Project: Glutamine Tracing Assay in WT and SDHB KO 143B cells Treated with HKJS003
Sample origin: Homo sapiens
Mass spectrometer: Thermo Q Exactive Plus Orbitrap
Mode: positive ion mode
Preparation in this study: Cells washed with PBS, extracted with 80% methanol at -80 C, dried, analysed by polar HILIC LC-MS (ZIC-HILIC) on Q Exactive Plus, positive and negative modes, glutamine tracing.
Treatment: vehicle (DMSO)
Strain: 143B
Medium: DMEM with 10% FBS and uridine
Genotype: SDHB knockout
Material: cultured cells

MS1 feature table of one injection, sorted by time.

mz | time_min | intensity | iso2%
158.081 | 11.03 | 3.1e4 | -
184.133 | 11.03 | 2.8e4 | -
175.090 | 11.03 | 2.5e4 | -
335.021 | 11.05 | 1.0e5 | -
260.044 | 11.05 | 8.4e4 | -
301.070 | 11.05 | 8.1e4 | -
241.012 | 11.05 | 7.5e4 | -
256.030 | 11.05 | 7.0e4 | -
188.116 | 11.05 | 4.1e4 | -
138.066 | 11.05 | 4.0e4 | -
220.118 | 11.05 | 3.6e4 | -
123.092 | 11.05 | 3.1e4 | -
299.063 | 11.05 | 3.0e4 | -
294.992 | 11.05 | 2.9e4 | -
377.229 | 11.05 | 2.7e4 | -
160.097 | 11.05 | 2.7e4 | -
337.016 | 11.08 | 3.3e4 | -
105.070 | 11.08 | 3.3e4 | -
150.058 | 11.08 | 2.9e4 | -
243.027 | 11.08 | 2.9e4 | -
237.185 | 11.08 | 2.8e4 | -
236.998 | 11.10 | 8.0e4 | -
200.165 | 11.10 | 5.0e4 | -
107.071 | 11.10 | 3.7e4 | -
220.206 | 11.10 | 2.8e4 | -
322.993 | 11.13 | 1.8e5 | -
164.128 | 11.13 | 8.9e4 | -
386.061 | 11.13 | 8.1e4 | -
119.086 | 11.13 | 6.3e4 | -
88.073 | 11.13 | 3.5e4 | -
183.169 | 11.13 | 3.2e4 | -
132.166 | 11.13 | 2.7e4 | -
362.985 | 11.15 | 2.3e5 | -
341.003 | 11.15 | 1.3e5 | -
118.090 | 11.15 | 4.6e4 | -
130.163 | 11.15 | 4.4e4 | -
154.098 | 11.15 | 4.3e4 | -
192.175 | 11.15 | 3.3e4 | -
72.045 | 11.15 | 2.4e4 | -
406.949 | 11.18 | 4.0e4 | -
205.086 | 11.18 | 3.7e4 | -
200.201 | 11.18 | 3.4e4 | -
163.075 | 11.18 | 3.2e4 | -
212.106 | 11.18 | 3.1e4 | -
178.087 | 11.18 | 3.0e4 | -
339.056 | 11.18 | 3.0e4 | -
400.941 | 11.18 | 2.7e4 | -
74.076 | 11.18 | 2.6e4 | -
483.992 | 11.20 | 1.6e5 | -
384.967 | 11.20 | 1.5e5 | -
400.970 | 11.20 | 7.1e4 | -
606.084 | 11.20 | 4.8e4 | -
440.963 | 11.20 | 4.6e4 | -
196.133 | 11.20 | 3.0e4 | -
194.154 | 11.20 | 2.8e4 | -
506.972 | 11.22 | 5.3e4 | -
341.060 | 11.22 | 3.3e4 | -
170.081 | 11.22 | 3.0e4 | -
178.159 | 11.22 | 3.0e4 | -
234.222 | 11.22 | 2.6e4 | -
117.067 | 11.22 | 2.6e4 | -
484.990 | 11.25 | 4.4e5 | -
130.164 | 11.25 | 4.4e4 | -
344.071 | 11.25 | 3.3e4 | -
113.091 | 11.27 | 4.0e4 | -
236.165 | 11.27 | 3.9e4 | -
89.073 | 11.27 | 3.1e4 | -
91.055 | 11.30 | 6.2e4 | -
113.048 | 11.30 | 3.4e4 | -
210.113 | 11.30 | 3.3e4 | -
117.068 | 11.32 | 3.3e4 | -
507.961 | 11.32 | 3.2e4 | -
84.056 | 11.32 | 3.1e4 | -
111.081 | 11.32 | 2.4e4 | -
161.096 | 11.32 | 2.4e4 | -
117.111 | 11.35 | 2.6e4 | -
145.142 | 11.35 | 2.4e4 | -
74.101 | 11.37 | 4.9e4 | -
141.091 | 11.37 | 3.4e4 | -
70.066 | 11.39 | 3.0e5 | -
177.087 | 11.39 | 1.8e5 | -
373.032 | 11.39 | 1.1e5 | -
155.079 | 11.39 | 7.9e4 | -
177.061 | 11.39 | 4.7e4 | -
233.655 | 11.39 | 4.5e4 | -
610.185 | 11.39 | 4.4e4 | -
344.185 | 11.39 | 4.0e4 | -
268.104 | 11.39 | 3.3e4 | -
191.139 | 11.39 | 3.2e4 | -
167.118 | 11.39 | 2.8e4 | -
100.040 | 11.39 | 2.8e4 | -
180.067 | 11.39 | 2.7e4 | -
400.244 | 11.39 | 2.5e4 | -
206.055 | 11.42 | 6.2e4 | -
130.154 | 11.42 | 5.2e4 | -
97.085 | 11.42 | 3.6e4 | -
172.146 | 11.42 | 3.6e4 | -
212.085 | 11.42 | 3.1e4 | -
170.154 | 11.42 | 2.7e4 | -
131.165 | 11.42 | 2.5e4 | -
134.094 | 11.44 | 4.3e4 | -
120.091 | 11.44 | 3.7e4 | -
237.185 | 11.47 | 3.2e4 | -
171.157 | 11.47 | 2.8e4 | -
106.087 | 11.49 | 4.0e4 | -
279.102 | 11.49 | 3.3e4 | -
101.060 | 11.51 | 3.4e4 | -
165.102 | 11.51 | 3.1e4 | -
163.123 | 11.51 | 2.9e4 | -
172.112 | 11.51 | 2.5e4 | -
376.042 | 11.54 | 5.2e4 | -
138.103 | 11.54 | 4.0e4 | -
206.154 | 11.54 | 3.7e4 | -
200.128 | 11.54 | 3.3e4 | -
186.076 | 11.54 | 3.2e4 | -
446.084 | 11.54 | 3.0e4 | -
424.102 | 11.56 | 1.2e5 | -
425.990 | 11.56 | 4.4e4 | -
147.169 | 11.56 | 3.5e4 | -
242.993 | 11.56 | 3.0e4 | -
180.138 | 11.56 | 2.9e4 | -
345.080 | 11.59 | 1.3e5 | -
375.046 | 11.59 | 7.1e4 | -
708.512 | 11.59 | 4.2e4 | -
313.176 | 11.59 | 4.2e4 | -
436.342 | 11.59 | 4.0e4 | -
114.055 | 11.59 | 3.8e4 | -
399.144 | 11.59 | 3.0e4 | -
210.113 | 11.59 | 2.8e4 | -
164.070 | 11.59 | 2.5e4 | -
258.110 | 11.61 | 2.1e5 | -
340.063 | 11.61 | 2.0e5 | -
185.129 | 11.61 | 1.9e5 | -
132.077 | 11.61 | 1.4e5 | -
362.045 | 11.61 | 5.1e4 | -
147.077 | 11.61 | 4.2e4 | -
405.005 | 11.61 | 3.4e4 | -
220.118 | 11.61 | 2.6e4 | -
131.086 | 11.64 | 1.0e5 | -
189.135 | 11.64 | 9.0e4 | -
97.040 | 11.64 | 3.7e4 | -
168.978 | 11.64 | 3.4e4 | -
198.113 | 11.64 | 2.5e4 | -
379.047 | 11.66 | 9.6e4 | -
183.102 | 11.66 | 3.5e4 | -
358.234 | 11.66 | 3.3e4 | -
377.052 | 11.68 | 4.7e5 | -
378.049 | 11.68 | 3.4e5 | -
394.017 | 11.68 | 1.6e5 | -
399.034 | 11.68 | 1.0e5 | -
346.077 | 11.68 | 1.0e5 | -
415.999 | 11.68 | 4.3e4 | -
406.003 | 11.68 | 3.4e4 | -
255.232 | 11.68 | 2.8e4 | -
380.045 | 11.71 | 4.2e4 | -
205.086 | 11.71 | 3.6e4 | -
165.071 | 11.71 | 3.6e4 | -
205.004 | 11.71 | 3.4e4 | -
344.228 | 11.71 | 2.9e4 | -
272.186 | 11.71 | 2.9e4 | -
166.098 | 11.71 | 2.6e4 | -
162.132 | 11.73 | 1.4e5 | -
409.024 | 11.73 | 1.3e5 | -
400.031 | 11.73 | 7.3e4 | -
183.110 | 11.73 | 5.5e4 | -
126.103 | 11.73 | 4.7e4 | -
205.118 | 11.73 | 3.4e4 | -
242.907 | 11.73 | 2.5e4 | -
404.008 | 11.76 | 2.0e5 | -
300.892 | 11.76 | 5.5e4 | -
435.980 | 11.76 | 4.1e4 | -
377.229 | 11.76 | 2.9e4 | -
196.126 | 11.76 | 2.8e4 | -
117.068 | 11.76 | 2.6e4 | -
200.013 | 11.76 | 2.6e4 | -
357.250 | 11.78 | 1.2e5 | -
118.090 | 11.78 | 4.7e4 | -
163.075 | 11.78 | 3.5e4 | -
132.056 | 11.78 | 2.9e4 | -
257.153 | 11.78 | 2.9e4 | -
137.059 | 11.78 | 2.9e4 | -
536.374 | 11.78 | 2.8e4 | -
410.021 | 11.80 | 1.1e5 | -
107.086 | 11.80 | 3.5e4 | -
139.053 | 11.80 | 2.8e4 | -
87.045 | 11.83 | 3.3e4 | -
145.142 | 11.83 | 2.7e4 | -
230.139 | 11.83 | 2.3e4 | -
405.010 | 11.85 | 4.6e5 | 6
603.025 | 11.85 | 2.3e5 | -
251.185 | 11.85 | 3.8e4 | -
431.006 | 11.85 | 3.4e4 | -
339.055 | 11.85 | 3.4e4 | -
598.068 | 11.88 | 3.8e5 | -
626.100 | 11.88 | 1.5e5 | -
422.036 | 11.88 | 1.4e5 | -
625.007 | 11.88 | 8.7e4 | -
581.042 | 11.88 | 8.3e4 | -
526.989 | 11.88 | 7.3e4 | -
222.116 | 11.88 | 4.0e4 | -
648.082 | 11.88 | 3.8e4 | -
97.029 | 11.88 | 3.7e4 | -
259.191 | 11.88 | 3.5e4 | -
88.079 | 11.88 | 3.3e4 | -
400.244 | 11.88 | 3.2e4 | -
263.133 | 11.88 | 2.4e4 | -
523.998 | 11.90 | 1.2e5 | -
258.110 | 11.90 | 1.0e5 | -
213.639 | 11.90 | 4.3e4 | -
141.066 | 11.90 | 3.0e4 | -
123.117 | 11.93 | 3.7e4 | -
135.061 | 11.93 | 3.0e4 | -
178.159 | 11.93 | 2.8e4 | -
236.957 | 11.95 | 6.4e4 | -
118.082 | 11.95 | 6.0e4 | -
130.154 | 11.95 | 5.3e4 | -
527.987 | 11.95 | 5.0e4 | -
88.073 | 11.95 | 3.5e4 | -
167.013 | 11.95 | 3.1e4 | -
123.092 | 11.95 | 3.0e4 | -
158.081 | 11.95 | 2.6e4 | -
200.128 | 11.95 | 2.5e4 | -
100.040 | 11.95 | 2.3e4 | -
220.170 | 11.97 | 4.3e4 | -
220.133 | 11.97 | 4.1e4 | -
242.907 | 11.97 | 4.1e4 | -
182.118 | 11.97 | 3.8e4 | -
255.232 | 11.97 | 2.8e4 | -
196.133 | 12.00 | 4.5e4 | -
192.102 | 12.00 | 3.2e4 | -
258.939 | 12.00 | 3.0e4 | -
204.008 | 12.00 | 2.9e4 | -
243.158 | 12.02 | 1.2e5 | -
180.904 | 12.02 | 5.2e4 | -
221.017 | 12.02 | 3.5e4 | -
280.984 | 12.02 | 3.1e4 | -
84.064 | 12.02 | 3.0e4 | -
144.175 | 12.02 | 2.9e4 | -
91.055 | 12.05 | 6.8e4 | -
97.065 | 12.05 | 4.1e4 | -
242.999 | 12.05 | 3.5e4 | -
238.953 | 12.05 | 2.7e4 | -
183.975 | 12.07 | 8.8e4 | -
138.103 | 12.07 | 3.5e4 | -
536.374 | 12.07 | 3.4e4 | -
150.059 | 12.07 | 3.0e4 | -
248.237 | 12.07 | 2.9e4 | -
150.128 | 12.07 | 2.7e4 | -
128.954 | 12.09 | 2.4e5 | -
262.907 | 12.09 | 1.1e5 | -
184.133 | 12.09 | 3.3e4 | -
210.113 | 12.09 | 3.2e4 | -
281.939 | 12.09 | 2.9e4 | -
610.184 | 12.09 | 2.8e4 | -
144.928 | 12.12 | 6.7e4 | -
237.955 | 12.12 | 5.9e4 | -
223.955 | 12.12 | 5.8e4 | -
186.912 | 12.12 | 4.4e4 | -
183.102 | 12.12 | 2.8e4 | -
198.113 | 12.12 | 2.8e4 | -
161.096 | 12.12 | 2.8e4 | -
300.984 | 12.14 | 4.7e4 | -
218.984 | 12.14 | 4.4e4 | -
158.922 | 12.14 | 4.2e4 | -
135.081 | 12.14 | 4.0e4 | -
227.201 | 12.14 | 3.7e4 | -
236.899 | 12.14 | 2.6e4 | -
214.180 | 12.14 | 2.5e4 | -
325.161 | 12.19 | 4.1e4 | -
200.201 | 12.19 | 3.0e4 | -
145.170 | 12.19 | 2.9e4 | -
118.091 | 12.22 | 6.0e4 | -
130.164 | 12.22 | 5.6e4 | -
130.155 | 12.22 | 5.4e4 | -
744.770 | 12.22 | 5.3e4 | -
138.067 | 12.22 | 4.5e4 | -
126.078 | 12.22 | 4.4e4 | -
220.170 | 12.22 | 4.3e4 | -
170.154 | 12.22 | 3.5e4 | -
744.679 | 12.22 | 3.5e4 | -
107.071 | 12.22 | 3.3e4 | -
502.003 | 12.22 | 3.0e4 | -
171.157 | 12.22 | 3.0e4 | -
400.244 | 12.22 | 2.9e4 | -
113.091 | 12.22 | 2.8e4 | -
197.017 | 12.22 | 2.7e4 | -
358.234 | 12.22 | 2.6e4 | -
160.076 | 12.24 | 2.1e5 | -
487.214 | 12.24 | 7.2e4 | -
289.274 | 12.24 | 3.3e4 | -
272.186 | 12.24 | 2.9e4 | -
125.096 | 12.24 | 2.7e4 | -
289.054 | 12.26 | 1.3e5 | -
177.102 | 12.26 | 6.1e4 | -
166.098 | 12.26 | 3.1e4 | -
165.102 | 12.26 | 3.0e4 | -
83.061 | 12.29 | 5.1e5 | -
258.110 | 12.29 | 3.0e5 | -
132.077 | 12.29 | 1.4e5 | -
147.105 | 12.29 | 7.3e4 | -
200.165 | 12.29 | 3.8e4 | -
74.103 | 12.29 | 3.6e4 | -
129.102 | 12.31 | 5.4e5 | -
355.155 | 12.31 | 1.4e5 | -
322.992 | 12.31 | 4.1e4 | -
289.041 | 12.34 | 7.6e4 | -
130.123 | 12.34 | 6.3e4 | -
387.018 | 12.34 | 3.8e4 | -
158.137 | 12.34 | 3.7e4 | -
225.185 | 12.34 | 3.5e4 | -
141.983 | 12.34 | 2.9e4 | -
105.070 | 12.34 | 2.8e4 | -
91.071 | 12.34 | 2.7e4 | -
191.077 | 12.36 | 4.9e5 | -
209.075 | 12.36 | 8.6e4 | -
293.218 | 12.36 | 8.2e4 | -
267.059 | 12.36 | 8.0e4 | -
231.069 | 12.36 | 7.7e4 | -
207.051 | 12.36 | 5.1e4 | -
349.138 | 12.36 | 4.7e4 | -
188.176 | 12.36 | 4.3e4 | -
387.030 | 12.36 | 4.2e4 | -
363.047 | 12.36 | 3.7e4 | -
169.095 | 12.38 | 5.5e5 | -
138.068 | 12.38 | 2.3e5 | -
74.095 | 12.38 | 1.4e5 | -
210.109 | 12.38 | 1.2e5 | -
311.036 | 12.38 | 8.5e4 | -
244.059 | 12.38 | 7.3e4 | -
413.165 | 12.38 | 6.4e4 | -
337.170 | 12.38 | 6.3e4 | -
173.129 | 12.38 | 5.0e4 | -
163.123 | 12.38 | 4.6e4 | -
185.069 | 12.38 | 4.0e4 | -
171.102 | 12.38 | 4.0e4 | -
167.118 | 12.38 | 4.0e4 | -
249.067 | 12.38 | 3.5e4 | -
74.118 | 12.38 | 3.0e4 | -
358.201 | 12.41 | 5.7e5 | -
275.208 | 12.41 | 1.4e5 | -
203.223 | 12.41 | 9.4e4 | -
250.051 | 12.41 | 9.2e4 | -
315.188 | 12.41 | 8.1e4 | -
82.066 | 12.41 | 8.0e4 | -
251.135 | 12.41 | 7.2e4 | -
128.082 | 12.41 | 5.0e4 | -
212.106 | 12.41 | 4.7e4 | -
214.099 | 12.41 | 4.4e4 | -
155.107 | 12.41 | 4.4e4 | -
168.102 | 12.41 | 4.1e4 | -
399.144 | 12.41 | 3.9e4 | -
365.036 | 12.41 | 3.6e4 | -
378.049 | 12.41 | 3.2e4 | -
91.055 | 12.43 | 7.5e4 | -
245.057 | 12.43 | 5.0e4 | -
87.056 | 12.43 | 4.9e4 | -
220.133 | 12.43 | 4.9e4 | -
172.146 | 12.43 | 4.0e4 | -
185.184 | 12.43 | 3.8e4 | -
218.186 | 12.46 | 4.6e5 | -
147.118 | 12.46 | 1.4e5 | -
251.160 | 12.46 | 1.4e5 | -
130.092 | 12.46 | 9.3e4 | -
336.087 | 12.46 | 6.0e4 | -
297.243 | 12.46 | 4.8e4 | -
760.221 | 12.46 | 4.5e4 | -
132.166 | 12.46 | 3.7e4 | -
213.094 | 12.46 | 3.7e4 | -
137.065 | 12.48 | 4.8e5 | -
360.033 | 12.48 | 1.1e5 | -
332.104 | 12.48 | 7.6e4 | -
432.257 | 12.48 | 5.2e4 | -
149.060 | 12.48 | 5.0e4 | -
180.102 | 12.48 | 4.9e4 | -
222.149 | 12.48 | 4.3e4 | -
331.107 | 12.50 | 1.5e5 | -
304.066 | 12.50 | 1.5e5 | -
328.090 | 12.50 | 1.0e5 | -
468.183 | 12.50 | 8.8e4 | -
216.632 | 12.50 | 8.1e4 | -
276.071 | 12.50 | 6.9e4 | -
350.073 | 12.50 | 6.8e4 | -
388.023 | 12.50 | 5.3e4 | -
118.083 | 12.50 | 5.3e4 | -
286.056 | 12.50 | 4.9e4 | -
201.160 | 12.50 | 3.8e4 | -
244.191 | 12.50 | 3.7e4 | -
150.059 | 12.50 | 3.4e4 | -
570.458 | 12.50 | 3.0e4 | -
367.135 | 12.53 | 3.8e5 | -
366.040 | 12.53 | 1.9e5 | -
349.076 | 12.53 | 1.3e5 | -
354.086 | 12.53 | 5.9e4 | -
326.091 | 12.53 | 5.2e4 | -
325.087 | 12.53 | 5.0e4 | -
247.178 | 12.53 | 4.5e4 | -
222.116 | 12.53 | 4.4e4 | -
197.154 | 12.53 | 4.1e4 | -
327.094 | 12.55 | 1.6e5 | -
353.089 | 12.55 | 1.0e5 | -
